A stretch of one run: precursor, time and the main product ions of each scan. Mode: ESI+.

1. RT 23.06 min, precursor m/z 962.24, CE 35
[
863.724=100
886.630=71
556.421=65
907.353=38
899.345=25
815.233=19
666.624=18
895.626=16
944.232=10
304.082=8
]

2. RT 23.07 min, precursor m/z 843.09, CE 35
[
517.991=100
681.606=95
481.358=66
580.474=63
338.191=55
258.123=20
]

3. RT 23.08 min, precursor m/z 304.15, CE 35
[
170.942=100
143.062=19
228.965=8
286.175=6
]

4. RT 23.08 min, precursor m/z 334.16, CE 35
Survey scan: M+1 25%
[
229.060=100
316.099=76
217.067=29
327.380=19
324.973=15
201.074=9
325.692=5
298.035=4
290.224=4
318.818=4
]

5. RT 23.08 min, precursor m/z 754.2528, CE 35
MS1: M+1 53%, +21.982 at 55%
[
736.315=100
589.281=65
718.284=47
625.288=30
571.405=14
294.932=9
538.283=9
658.339=9
423.130=9
622.442=8
]

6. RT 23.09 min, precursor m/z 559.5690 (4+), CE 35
[
1935.008=100
660.018=51
1958.582=39
1981.907=30
1929.584=29
659.155=28
1988.604=21
1997.999=21
1948.824=20
1974.581=13
]

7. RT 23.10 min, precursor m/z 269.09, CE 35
[
182.000=100
251.178=68
223.065=65
136.975=7
]

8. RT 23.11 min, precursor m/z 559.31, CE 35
[
523.226=100
486.915=62
527.338=59
540.568=28
291.135=27
547.427=17
491.171=13
551.043=12
541.431=11
175.170=10
]

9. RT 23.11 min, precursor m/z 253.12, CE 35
[
235.062=100
119.957=78
]

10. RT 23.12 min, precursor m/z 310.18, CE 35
[
213.091=100
195.052=62
125.870=14
292.107=7
116.027=7
301.197=6
293.172=3
163.910=2
]

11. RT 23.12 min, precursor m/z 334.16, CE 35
[
229.072=100
316.219=70
217.027=22
201.216=7
296.857=6
314.300=4
263.291=3
317.182=2
]

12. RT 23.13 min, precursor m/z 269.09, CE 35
[
182.033=100
251.122=69
223.151=54
136.993=15
165.058=3
]

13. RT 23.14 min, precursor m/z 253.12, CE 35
[
235.136=100
119.965=94
167.966=3
196.840=2
]

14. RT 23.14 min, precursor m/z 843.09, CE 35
[
829.782=100
742.039=31
797.315=17
806.991=14
616.949=12
531.272=9
785.277=8
670.188=8
546.486=7
597.838=7
]

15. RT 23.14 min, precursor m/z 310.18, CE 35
[
213.179=100
195.007=56
125.890=17
292.066=11
116.047=11
301.026=10
293.051=4
300.029=4
269.054=3
304.044=2
]

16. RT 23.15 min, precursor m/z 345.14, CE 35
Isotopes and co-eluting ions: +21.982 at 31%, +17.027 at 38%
[
212.974=100
132.915=28
327.217=28
182.942=24
336.119=22
328.256=22
230.150=16
336.846=13
201.256=10
307.240=9
]

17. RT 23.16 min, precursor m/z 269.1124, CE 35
[
182.088=100
251.068=58
223.092=52
136.918=21
164.870=2
]

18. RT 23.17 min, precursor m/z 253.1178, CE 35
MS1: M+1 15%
[
235.092=100
119.990=84
207.249=3
236.129=2
]

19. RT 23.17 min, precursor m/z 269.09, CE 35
[
181.995=100
251.051=68
223.103=68
136.943=19
165.039=3
]

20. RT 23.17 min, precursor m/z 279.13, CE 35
[
262.182=100
115.936=53
204.865=24
261.166=20
136.069=15
165.842=10
147.004=7
234.141=6
270.303=6
251.184=5
]

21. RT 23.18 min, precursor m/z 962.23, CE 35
[
517.133=100
371.304=89
438.066=89
804.715=58
935.344=51
944.371=50
702.530=44
322.670=37
503.379=28
]

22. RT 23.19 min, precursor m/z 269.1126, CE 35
[
182.017=100
251.037=71
223.146=57
136.950=20
]

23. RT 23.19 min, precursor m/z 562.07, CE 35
[
543.920=100
553.329=38
551.328=32
518.318=23
298.073=23
475.420=22
540.337=21
523.297=21
414.309=19
397.168=17
]

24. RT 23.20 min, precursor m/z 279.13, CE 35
[
262.161=100
115.982=43
136.010=25
204.935=25
261.001=12
166.050=4
147.038=4
149.003=4
166.983=3
234.058=3
]

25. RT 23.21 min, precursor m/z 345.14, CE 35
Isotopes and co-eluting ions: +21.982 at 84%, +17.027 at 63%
[
213.092=100
335.793=42
333.831=32
327.170=25
328.260=19
317.811=17
318.788=17
336.694=15
232.190=15
337.993=14
]

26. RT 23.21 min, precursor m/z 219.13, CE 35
[
200.996=100
173.001=87
132.048=31
]

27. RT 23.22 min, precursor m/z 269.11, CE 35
[
181.983=100
251.036=79
223.119=56
136.960=24
164.971=2
]

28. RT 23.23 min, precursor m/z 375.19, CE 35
[
357.095=100
147.021=54
366.280=12
358.040=9
129.971=9
340.181=3
300.187=3
243.106=3
228.115=3
366.919=2
]

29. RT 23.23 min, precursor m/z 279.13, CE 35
[
262.161=100
116.021=45
204.791=23
136.023=22
166.026=13
146.843=10
261.048=9
269.921=8
233.161=4
270.802=3
]

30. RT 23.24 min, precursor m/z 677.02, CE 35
[
666.386=100
321.696=88
306.372=63
602.319=55
515.464=48
539.477=46
469.871=31
659.384=27
658.182=26
461.002=25
]

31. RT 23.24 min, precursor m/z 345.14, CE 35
[
256.116=100
316.097=92
311.811=89
212.939=84
336.110=62
325.302=52
132.984=49
232.144=31
182.919=28
326.899=27
]

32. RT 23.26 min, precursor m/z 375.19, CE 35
[
357.158=100
147.059=62
130.016=9
365.792=8
340.168=4
362.783=3
338.848=2
228.230=2
]

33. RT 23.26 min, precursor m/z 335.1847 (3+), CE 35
[
449.918=100
329.278=58
458.930=9
323.310=9
319.987=7
317.266=6
393.439=5
325.904=4
440.820=4
400.846=4
]

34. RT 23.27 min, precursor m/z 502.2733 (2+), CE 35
[
449.964=100
435.928=52
493.710=45
441.085=22
542.405=17
785.561=16
423.416=15
400.469=12
818.551=11
484.604=11
]

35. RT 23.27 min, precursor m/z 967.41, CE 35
[
892.163=100
941.495=82
481.964=75
912.569=56
868.738=47
697.781=39
740.958=19
739.094=17
819.157=9
]

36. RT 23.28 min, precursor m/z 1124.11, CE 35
[
333.624=100
]

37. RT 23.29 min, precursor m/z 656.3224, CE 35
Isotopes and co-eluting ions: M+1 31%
[
557.389=100
551.314=80
460.299=68
638.344=26
422.261=16
355.116=9
452.351=9
523.307=7
226.107=6
442.228=5
]

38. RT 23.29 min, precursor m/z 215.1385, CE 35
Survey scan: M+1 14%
[
115.963=100
]

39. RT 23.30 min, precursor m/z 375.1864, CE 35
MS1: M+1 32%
[
357.162=100
147.022=44
130.036=7
362.779=5
358.239=3
342.790=3
338.257=3
228.739=2
228.100=2
340.343=2
]

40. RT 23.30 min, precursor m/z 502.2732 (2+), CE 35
[
450.035=100
493.536=50
441.013=33
435.816=19
785.650=16
432.305=14
818.482=12
441.960=11
542.394=8
436.441=7
]

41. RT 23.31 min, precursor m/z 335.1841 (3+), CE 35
[
449.838=100
329.250=92
450.523=20
392.082=9
393.323=9
400.793=8
432.094=6
300.389=6
367.061=6
393.979=5
]

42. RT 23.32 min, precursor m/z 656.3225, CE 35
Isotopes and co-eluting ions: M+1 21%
[
557.336=100
460.298=68
551.310=58
638.381=25
422.284=12
355.294=6
394.197=5
226.121=4
639.378=4
452.199=4
]

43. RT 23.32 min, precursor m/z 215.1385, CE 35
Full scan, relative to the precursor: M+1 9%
[
115.934=100
]

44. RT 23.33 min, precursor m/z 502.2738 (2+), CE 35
[
449.975=100
441.208=38
493.368=33
435.832=26
494.007=24
818.524=19
427.224=12
785.655=11
432.227=11
436.472=10
]

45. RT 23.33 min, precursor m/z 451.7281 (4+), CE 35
[
520.265=100
553.230=5
415.552=3
218.915=3
247.144=3
622.468=3
]

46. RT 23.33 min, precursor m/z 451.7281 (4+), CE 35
[
520.317=100
553.221=6
219.115=4
247.014=3
622.880=2
]

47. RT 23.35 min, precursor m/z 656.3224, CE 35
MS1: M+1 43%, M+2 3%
[
557.323=100
551.380=69
460.228=62
638.409=21
355.249=11
422.262=8
394.403=6
523.332=6
442.473=5
226.037=5
]

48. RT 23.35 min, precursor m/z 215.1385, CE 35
[
115.917=100
]

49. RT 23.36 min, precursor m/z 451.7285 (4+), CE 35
[
520.281=100
482.086=4
247.061=3
219.159=3
553.193=3
]

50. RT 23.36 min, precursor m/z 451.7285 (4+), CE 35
[
520.271=100
481.912=4
247.121=4
219.138=3
553.131=3
415.340=2
622.466=2
514.242=2
]

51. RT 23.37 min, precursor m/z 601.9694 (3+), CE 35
[
779.649=100
622.689=43
520.476=18
678.190=14
623.448=10
770.797=8
556.526=8
780.593=8
762.431=6
721.988=6
]

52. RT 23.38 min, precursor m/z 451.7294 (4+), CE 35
[
520.258=100
553.282=7
247.018=4
219.113=3
622.664=3
415.410=3
481.844=3
521.489=3
]

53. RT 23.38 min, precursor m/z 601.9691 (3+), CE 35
[
779.693=100
622.721=34
780.636=24
722.287=18
520.262=14
623.619=11
677.833=10
771.133=9
723.142=6
246.948=5
]

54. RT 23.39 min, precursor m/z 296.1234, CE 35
[
279.090=100
278.078=60
261.129=9
250.096=5
182.112=2
]

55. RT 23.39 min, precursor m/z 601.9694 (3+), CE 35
[
780.222=100
779.468=96
622.629=73
722.019=25
722.756=24
520.124=23
677.796=19
771.320=11
686.581=9
770.517=8
]

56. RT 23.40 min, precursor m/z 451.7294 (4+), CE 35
[
520.298=100
553.289=5
481.757=4
247.080=3
415.395=3
219.095=3
622.869=2
]

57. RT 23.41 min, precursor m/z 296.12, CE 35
[
279.005=100
278.059=53
250.178=8
261.096=7
182.130=4
286.728=3
262.158=2
]

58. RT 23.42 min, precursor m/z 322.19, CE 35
[
305.202=100
304.300=26
175.150=21
263.118=18
287.160=16
157.074=8
262.215=8
313.053=7
189.967=7
288.316=7
]

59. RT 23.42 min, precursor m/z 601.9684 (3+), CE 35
[
779.495=100
780.292=91
623.130=42
622.302=27
678.274=24
584.580=20
722.289=17
829.585=16
770.231=14
573.837=12
]

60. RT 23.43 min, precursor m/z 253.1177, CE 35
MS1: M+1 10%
[
236.023=100
121.044=55
119.941=41
195.039=33
235.025=22
194.123=18
237.100=13
208.103=3
220.121=3
]

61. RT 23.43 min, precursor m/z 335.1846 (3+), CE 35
[
449.836=100
329.515=28
323.451=11
393.514=9
458.917=9
441.182=7
324.653=5
270.768=4
400.827=4
435.899=3
]

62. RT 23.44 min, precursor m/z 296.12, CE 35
[
279.107=100
278.066=49
261.236=8
250.126=6
181.994=4
262.256=2
]

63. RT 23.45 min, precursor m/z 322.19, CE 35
[
305.261=100
304.232=23
263.220=19
175.135=17
157.138=11
190.071=9
313.083=9
287.242=5
158.061=5
288.216=5
]

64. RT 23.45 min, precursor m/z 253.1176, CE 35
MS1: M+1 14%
[
236.057=100
121.013=60
119.963=53
195.088=27
237.101=21
194.095=20
235.043=19
208.131=4
212.190=3
220.196=2
]

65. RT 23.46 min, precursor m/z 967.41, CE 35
[
671.080=100
946.076=49
784.541=33
632.978=30
]

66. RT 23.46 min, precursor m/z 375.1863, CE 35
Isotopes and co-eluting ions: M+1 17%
[
358.211=100
147.060=59
148.044=34
229.007=12
261.053=11
135.993=9
340.329=8
345.200=6
341.757=5
130.046=5
]

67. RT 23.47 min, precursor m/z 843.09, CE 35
[
399.662=100
824.387=71
453.886=58
518.447=57
825.100=54
552.750=36
747.231=26
]

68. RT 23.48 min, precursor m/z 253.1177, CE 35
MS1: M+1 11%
[
236.165=100
121.001=63
120.023=42
195.131=38
237.121=25
194.096=16
208.160=10
235.125=8
213.072=4
231.213=4
]

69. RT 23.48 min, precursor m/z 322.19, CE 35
[
305.216=100
304.216=24
175.052=20
263.284=14
190.130=12
312.782=8
262.248=7
157.042=7
287.256=6
115.990=4
]

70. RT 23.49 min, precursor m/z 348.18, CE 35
[
330.227=100
229.075=17
342.210=4
312.028=3
338.949=3
135.988=3
]

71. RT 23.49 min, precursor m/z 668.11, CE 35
[
515.130=100
533.112=83
435.069=60
570.213=52
650.299=27
492.361=27
307.130=16
590.305=13
404.883=12
223.205=10
]

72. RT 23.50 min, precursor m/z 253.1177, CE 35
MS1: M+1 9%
[
235.095=100
119.940=100
]

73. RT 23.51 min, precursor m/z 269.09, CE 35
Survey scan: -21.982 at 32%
[
136.981=100
182.041=68
251.006=39
223.085=30
227.139=10
165.013=5
260.800=5
253.845=4
233.229=2
248.893=2
]

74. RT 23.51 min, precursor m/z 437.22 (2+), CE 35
[
659.463=100
571.472=17
215.009=16
187.181=15
660.391=14
428.302=12
329.329=4
428.908=4
426.415=4
572.484=4
]

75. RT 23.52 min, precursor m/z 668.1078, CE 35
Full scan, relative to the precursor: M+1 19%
[
570.197=100
435.132=73
533.144=65
515.093=32
307.025=22
650.400=12
323.282=6
362.148=5
467.126=5
655.724=4
]

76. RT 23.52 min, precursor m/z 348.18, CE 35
[
330.130=100
229.118=20
318.924=4
136.050=3
]

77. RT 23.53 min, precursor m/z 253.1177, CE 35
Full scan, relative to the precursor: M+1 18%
[
235.069=100
120.056=86
236.086=2
]

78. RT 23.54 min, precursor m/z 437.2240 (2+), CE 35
[
659.413=100
428.439=29
571.415=25
215.092=20
660.403=18
187.119=14
457.390=6
572.344=3
417.387=3
545.276=3
]

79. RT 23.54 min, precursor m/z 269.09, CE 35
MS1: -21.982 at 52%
[
137.013=100
251.081=49
182.055=34
223.147=30
213.213=8
227.142=7
135.140=6
263.304=5
240.747=4
257.072=3
]

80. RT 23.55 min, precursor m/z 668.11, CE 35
[
532.971=100
570.143=98
435.201=95
515.137=92
650.344=33
307.184=28
642.301=15
404.758=9
658.424=8
618.289=7
]

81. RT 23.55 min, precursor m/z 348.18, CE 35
[
330.149=100
229.061=24
120.047=3
340.311=3
]

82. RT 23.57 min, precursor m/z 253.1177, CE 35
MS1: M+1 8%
[
235.068=100
120.045=92
182.073=2
]

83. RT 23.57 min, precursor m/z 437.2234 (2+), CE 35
[
659.431=100
428.379=31
571.476=25
660.549=19
214.957=16
187.132=15
534.086=5
329.255=4
545.307=3
542.748=3
]

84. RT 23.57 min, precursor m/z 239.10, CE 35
[
193.093=100
220.966=38
181.995=37
]

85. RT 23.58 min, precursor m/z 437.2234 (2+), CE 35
[
659.461=100
571.545=41
215.063=21
428.508=19
660.496=17
187.143=10
533.929=9
426.474=8
478.775=8
403.720=6
]

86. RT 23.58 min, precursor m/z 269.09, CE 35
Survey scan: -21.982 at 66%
[
136.956=100
223.022=32
251.220=30
182.123=27
260.895=6
259.820=5
230.243=4
187.001=4
197.117=3
226.993=3
]

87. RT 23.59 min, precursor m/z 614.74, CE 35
[
463.110=100
578.083=58
548.286=30
493.310=24
326.802=23
536.958=16
597.331=16
425.792=15
602.588=15
309.253=14
]

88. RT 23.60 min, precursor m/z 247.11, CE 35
[
229.059=100
230.149=64
201.108=32
150.054=26
115.977=21
218.963=11
148.139=10
241.026=10
152.985=9
181.022=7
]

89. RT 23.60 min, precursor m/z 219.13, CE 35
[
201.103=100
173.090=80
132.022=39
]

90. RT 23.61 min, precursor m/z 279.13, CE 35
[
262.167=100
115.969=40
204.880=25
136.063=21
261.089=18
270.163=10
165.952=7
255.975=6
243.278=5
272.805=5
]

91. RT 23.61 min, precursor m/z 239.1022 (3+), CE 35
[
193.084=100
182.026=58
220.963=46
]

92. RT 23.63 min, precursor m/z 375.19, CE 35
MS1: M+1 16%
[
357.194=100
146.945=51
130.004=11
358.312=6
340.188=4
239.144=3
364.015=3
329.036=3
303.978=3
337.716=2
]

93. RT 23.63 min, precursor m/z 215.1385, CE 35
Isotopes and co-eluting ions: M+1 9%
[
199.094=100
71.897=87
171.132=80
117.930=42
188.903=22
172.968=6
116.972=5
98.894=4
70.095=3
154.878=3
]

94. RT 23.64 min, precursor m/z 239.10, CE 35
[
193.095=100
182.012=58
220.992=50
203.097=2
136.086=2
]

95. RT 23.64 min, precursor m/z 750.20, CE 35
[
665.077=100
685.813=90
663.033=68
630.348=67
612.981=61
688.567=58
432.874=44
676.987=37
242.210=37
517.484=36
]

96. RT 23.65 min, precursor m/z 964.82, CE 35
[
538.674=100
528.280=69
866.482=67
601.205=22
299.712=22
903.517=16
]

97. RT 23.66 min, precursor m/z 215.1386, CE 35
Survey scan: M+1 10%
[
71.968=100
199.086=80
171.110=77
118.038=42
188.813=14
116.964=6
115.977=6
207.930=5
173.017=5
193.853=5
]

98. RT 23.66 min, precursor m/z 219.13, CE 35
[
200.998=100
173.026=84
131.971=39
]

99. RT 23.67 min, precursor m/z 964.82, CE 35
[
715.482=100
851.458=85
817.061=57
890.579=45
523.287=33
900.464=32
665.233=23
946.307=13
276.188=11
]

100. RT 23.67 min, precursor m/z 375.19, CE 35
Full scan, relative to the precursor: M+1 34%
[
357.110=100
147.017=26
129.897=9
339.964=7
243.821=6
293.960=6
358.208=5
317.822=5
350.427=4
326.281=4
]

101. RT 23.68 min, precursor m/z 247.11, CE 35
[
229.083=100
230.016=86
149.993=56
201.201=45
116.099=44
218.959=33
214.848=16
199.119=15
104.041=14
220.790=8
]

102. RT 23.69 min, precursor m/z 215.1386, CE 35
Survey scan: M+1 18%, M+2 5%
[
115.881=100
169.043=5
71.974=2
]

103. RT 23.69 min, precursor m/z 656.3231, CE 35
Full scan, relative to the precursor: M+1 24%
[
557.417=100
460.317=63
551.370=57
638.403=21
422.234=10
355.205=6
639.494=5
534.468=5
617.478=4
443.302=3
]

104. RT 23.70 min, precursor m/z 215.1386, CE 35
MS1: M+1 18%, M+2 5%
[
199.034=100
71.967=80
171.100=71
118.083=28
188.864=16
116.091=7
208.144=6
155.142=5
173.045=4
194.014=3
]

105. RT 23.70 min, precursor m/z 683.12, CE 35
[
531.992=100
585.286=49
631.787=22
505.031=14
668.181=12
597.954=8
571.927=6
434.322=6
634.584=5
537.685=5
]

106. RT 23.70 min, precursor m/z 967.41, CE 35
[
549.604=100
948.476=81
763.237=64
]

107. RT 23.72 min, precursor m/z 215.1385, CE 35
[
115.990=100
169.056=4
]

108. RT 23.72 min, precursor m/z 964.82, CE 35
[
827.975=100
315.344=67
614.063=63
507.515=49
829.057=41
874.782=29
]

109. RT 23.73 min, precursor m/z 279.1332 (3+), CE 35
[
261.981=100
204.883=34
135.893=20
115.991=18
256.383=11
243.370=10
166.168=7
269.907=7
146.988=5
399.389=5
]

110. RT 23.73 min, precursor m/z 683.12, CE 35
[
531.940=100
585.246=86
434.169=44
665.111=21
571.973=15
474.248=8
306.215=8
623.152=7
666.358=7
421.357=6
]

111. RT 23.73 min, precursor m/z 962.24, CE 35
[
614.124=100
851.920=79
798.173=27
861.444=25
641.788=23
504.939=22
598.532=15
945.218=12
750.424=9
601.304=8
]

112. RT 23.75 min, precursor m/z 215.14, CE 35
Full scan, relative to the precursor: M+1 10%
[
115.983=100
168.938=3
]

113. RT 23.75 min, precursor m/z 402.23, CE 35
[
328.118=100
384.137=84
385.211=57
367.141=55
310.068=40
174.078=36
392.694=15
229.013=14
390.070=10
395.691=8
]

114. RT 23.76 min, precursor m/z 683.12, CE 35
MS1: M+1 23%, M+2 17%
[
532.048=100
585.209=44
434.177=28
665.191=16
664.526=8
674.575=8
404.303=7
511.155=6
572.167=5
596.780=5
]

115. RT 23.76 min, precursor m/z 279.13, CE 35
[
262.138=100
115.936=44
204.795=27
136.020=21
260.900=16
270.153=14
166.026=6
147.006=4
233.124=4
272.853=4
]

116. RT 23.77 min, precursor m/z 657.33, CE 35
[
558.309=100
557.412=75
552.317=54
460.270=52
551.380=32
639.533=32
461.359=29
620.888=18
524.502=12
423.422=11
]

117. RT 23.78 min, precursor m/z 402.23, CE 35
[
328.143=100
384.172=85
385.098=67
367.133=66
174.002=51
310.001=46
229.038=14
392.753=11
395.798=11
366.383=5
]

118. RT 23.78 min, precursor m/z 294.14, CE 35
[
277.229=100
146.973=70
276.097=24
241.303=14
253.019=11
247.046=3
]

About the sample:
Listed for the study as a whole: food metagenome, blank sample
Instrument: LTQ-FT (Thermo Fisher Scientific)
Sample: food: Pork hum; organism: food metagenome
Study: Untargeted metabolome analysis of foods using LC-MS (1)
